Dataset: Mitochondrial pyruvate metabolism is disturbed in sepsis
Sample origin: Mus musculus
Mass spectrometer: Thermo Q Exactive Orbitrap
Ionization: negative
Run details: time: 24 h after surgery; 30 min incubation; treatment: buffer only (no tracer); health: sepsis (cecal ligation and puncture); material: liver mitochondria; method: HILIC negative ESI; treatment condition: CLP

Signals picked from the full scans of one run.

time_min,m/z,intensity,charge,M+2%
33.39,369.347,4.3e5,-,-
33.40,96.170,4.3e5,-,-
33.41,113.024,1.3e6,-,-
33.42,568.506,5.0e5,1,-
33.47,841.499,4.4e6,1,16
33.48,212.069,6.0e5,-,-
33.52,130.944,1.3e7,-,-
33.52,309.278,1.0e7,-,-
33.52,214.070,3.7e6,-,-
33.52,113.024,1.4e6,-,-
33.53,90.836,1.1e6,-,-
33.53,509.432,5.9e5,-,-
33.54,90.836,1.7e6,-,-
33.54,90.948,7.2e5,-,-
33.54,570.521,5.5e5,-,-
33.55,310.282,2.2e6,1,-
33.57,427.321,6.8e5,1,-
33.58,445.353,1.3e6,-,-
33.60,147.030,4.7e5,-,-
33.62,793.500,6.2e6,1,-
33.63,772.508,4.4e5,-,-
33.64,842.579,1.5e6,-,-
33.64,85.503,6.6e5,-,-
33.64,359.293,6.0e5,1,-
33.66,309.278,8.8e6,-,-
33.68,771.506,2.1e6,-,-
33.69,840.573,1.0e7,-,-
33.69,865.576,4.3e6,-,-
33.69,580.362,5.3e5,-,-
33.70,452.384,7.5e5,1,-
33.70,392.363,4.5e5,-,-
33.71,212.069,5.6e5,-,-
33.75,492.405,7.0e5,1,-
33.75,564.475,6.9e5,1,-
33.78,841.576,5.2e6,-,-
33.78,868.518,6.1e5,-,-
33.79,718.313,9.8e5,-,-
33.80,505.374,5.3e6,-,-
33.82,147.030,4.4e5,-,-
33.83,514.458,5.1e5,1,-
33.86,864.572,8.1e6,-,-
33.90,297.278,6.4e5,-,-
33.91,212.080,5.0e5,-,-
33.91,802.558,4.7e5,-,-
33.91,408.347,4.2e5,-,-
33.92,529.478,8.4e5,-,-
33.94,468.453,7.2e5,-,-
33.94,542.453,5.4e5,-,-
33.96,820.520,6.1e5,-,-
33.97,147.030,4.4e5,-,-
33.99,816.573,7.7e6,1,14
33.99,819.516,1.1e6,-,-
33.99,741.526,6.2e5,-,-
34.02,325.309,5.2e5,-,-
34.04,226.144,7.6e6,-,-
34.04,528.474,2.7e6,-,-
34.04,589.470,6.5e5,-,-
34.04,627.499,5.3e5,-,-
34.08,147.030,4.6e5,-,-
34.09,588.466,1.7e6,-,-
34.09,843.515,4.7e5,1,-
34.12,740.522,1.3e6,-,-
34.12,594.485,7.3e5,-,-
34.14,147.030,4.4e5,-,-
34.15,480.309,2.3e6,1,-
34.17,130.944,8.4e6,-,-
34.20,578.490,2.9e6,-,-
34.20,141.017,1.0e7,-,-
34.20,147.030,5.2e5,-,-
34.22,130.944,8.0e6,-,-
34.22,579.494,1.0e6,1,-
34.26,147.030,4.7e5,-,-
34.31,130.944,9.0e6,-,-
34.31,202.108,7.5e5,-,-
34.31,159.122,4.3e5,-,-
34.33,450.358,1.9e6,1,5
34.33,145.087,4.8e5,-,-
34.36,103.040,3.4e6,-,-
34.36,99.009,8.9e5,-,-
34.36,123.012,7.6e5,-,-
34.36,147.030,5.4e5,-,-
34.36,188.092,4.3e5,-,-
34.37,130.944,9.5e6,-,-
34.37,214.181,1.4e6,-,-
34.37,129.019,6.7e5,-,-
34.38,169.017,1.4e6,-,-
34.38,171.066,5.1e5,-,-
34.38,212.070,4.9e5,-,-
34.41,174.113,4.8e5,-,-
34.42,108.996,1.7e6,-,-
34.43,96.960,8.3e5,-,-
34.43,302.232,5.3e5,-,-
34.44,130.944,9.5e6,-,-
34.44,117.056,8.9e5,-,-
34.46,94.981,6.7e5,-,-
34.47,223.019,5.7e6,-,-
34.50,113.022,4.0e6,-,-
34.50,157.012,5.6e5,-,-
34.50,308.146,4.3e5,-,-
34.51,318.227,5.0e5,-,-
34.51,147.030,4.7e5,-,-
34.52,99.006,1.3e6,-,-
34.53,185.043,1.1e6,-,-
34.53,166.994,4.9e5,-,-
34.53,204.970,4.4e5,-,-
34.54,169.012,7.0e5,-,-
34.54,183.027,5.2e5,-,-
34.55,235.017,7.1e5,-,-
34.55,171.027,4.6e5,-,-
34.57,87.045,1.3e7,-,-
34.57,169.048,3.6e6,-,-
34.57,181.009,2.5e6,-,-
34.57,251.050,1.3e6,-,-
34.57,112.986,9.5e5,-,-
34.57,246.980,8.7e5,-,-
34.57,116.972,7.7e5,-,-
34.57,210.999,5.4e5,-,-
34.58,248.996,1.1e6,-,-
34.58,317.019,7.0e5,-,-
34.59,303.003,1.2e6,-,-
34.60,330.998,1.4e6,-,-
34.60,385.006,5.6e5,-,-
34.61,127.001,1.1e7,-,-
34.61,263.011,5.1e6,-,-
34.61,277.027,1.5e6,1,-
34.62,209.004,2.5e6,1,-
34.63,359.029,5.4e5,-,-
34.63,276.990,4.6e5,-,-
34.64,345.013,4.8e6,1,-
34.64,291.006,4.3e6,-,-
34.64,427.017,2.3e6,1,-
34.64,485.023,9.8e5,1,-
34.64,413.001,6.9e5,-,-
34.64,509.021,6.6e5,-,-
34.64,415.056,6.5e5,-,-
34.64,649.030,4.8e5,-,-
34.64,497.060,4.4e5,-,-
34.65,469.028,5.6e6,-,-
34.65,373.008,3.0e6,1,-
34.65,455.012,1.4e6,-,-
34.65,333.052,9.9e5,1,-
34.65,567.027,7.8e5,1,-
34.66,551.032,2.1e6,1,-
34.67,127.001,1.0e7,-,-
34.68,387.024,1.3e7,1,2
34.68,537.016,6.7e5,-,-
34.68,715.037,4.8e5,-,-
34.69,470.032,7.7e5,1,-
34.70,633.035,9.5e5,1,-
34.72,127.996,5.5e5,-,-
34.74,87.045,1.2e7,-,-
34.74,127.001,1.0e7,-,-
34.74,224.023,1.6e6,1,-
34.77,87.045,1.1e7,-,-
34.81,130.944,8.5e6,-,-
34.81,113.024,1.9e6,-,-
34.86,320.995,5.8e5,-,-
34.87,87.045,9.6e6,-,-
34.91,130.944,7.6e6,-,-
34.91,299.004,1.2e6,-,-
34.95,462.088,1.0e6,1,-
34.98,365.030,1.7e6,-,-
34.98,447.033,7.9e5,1,-
34.99,283.027,5.1e6,1,14
34.99,156.991,2.0e6,-,-
34.99,284.028,5.3e5,1,-
35.00,174.002,4.3e5,-,-
35.01,141.020,4.4e5,-,-
35.03,269.012,7.6e5,-,-
35.04,381.007,9.2e5,-,-
35.06,202.028,1.2e6,-,-
35.07,187.009,1.5e6,-,-
35.09,359.012,5.9e5,-,-
35.13,299.004,4.1e6,1,-
35.13,189.008,6.8e5,-,-
35.13,399.978,6.2e5,-,-
35.13,173.104,4.5e5,-,-
35.14,398.980,5.7e5,-,-
35.22,220.995,6.9e5,-,-
35.22,284.989,4.6e5,-,-
35.23,189.979,1.2e6,-,-
35.25,99.009,8.3e5,-,-
35.27,235.998,1.6e6,1,-
35.27,233.978,7.4e5,1,-
35.28,374.990,7.7e5,-,-
35.28,218.959,5.3e5,-,-
35.28,390.963,4.5e5,-,-
35.29,232.975,1.2e7,1,1
35.29,158.939,5.1e6,-,-
35.29,263.993,4.5e6,1,-
35.29,249.977,3.2e6,1,-
35.29,221.983,3.1e6,-,-
35.29,202.987,2.2e6,-,-
35.29,207.967,1.7e6,-,-
35.29,314.977,1.1e6,-,-
35.29,291.987,9.5e5,-,-
35.29,231.978,8.9e5,-,-
35.29,230.979,7.5e5,-,-
35.32,393.961,1.1e6,-,-
35.32,392.963,8.8e5,-,-
35.33,201.957,4.4e5,-,-
35.34,115.921,1.2e7,-,-
35.41,115.921,1.2e7,-,-
35.48,158.939,4.6e6,-,-
35.70,113.024,1.9e6,-,-
35.78,113.024,2.0e6,-,-
36.00,130.944,6.5e6,-,-
36.00,158.939,3.4e6,-,-
36.11,130.944,5.9e6,-,-
36.17,116.928,7.4e6,-,-
36.18,130.944,6.2e6,-,-
36.24,116.928,7.8e6,-,-
36.24,158.939,3.5e6,-,-
36.36,116.928,8.4e6,-,-
36.36,158.939,3.8e6,-,-
36.54,115.921,1.4e7,-,-
36.54,130.944,5.8e6,-,-
36.63,115.921,1.3e7,-,-
36.66,116.928,8.0e6,-,-
36.69,130.944,5.8e6,-,-
36.70,119.035,1.5e6,-,-
36.73,115.921,1.3e7,-,-
36.73,116.928,8.5e6,-,-
36.75,115.921,1.4e7,-,-
36.75,158.939,3.4e6,-,-
36.84,141.017,1.2e7,-,-
36.85,130.944,5.6e6,-,-
36.92,115.921,1.4e7,-,-
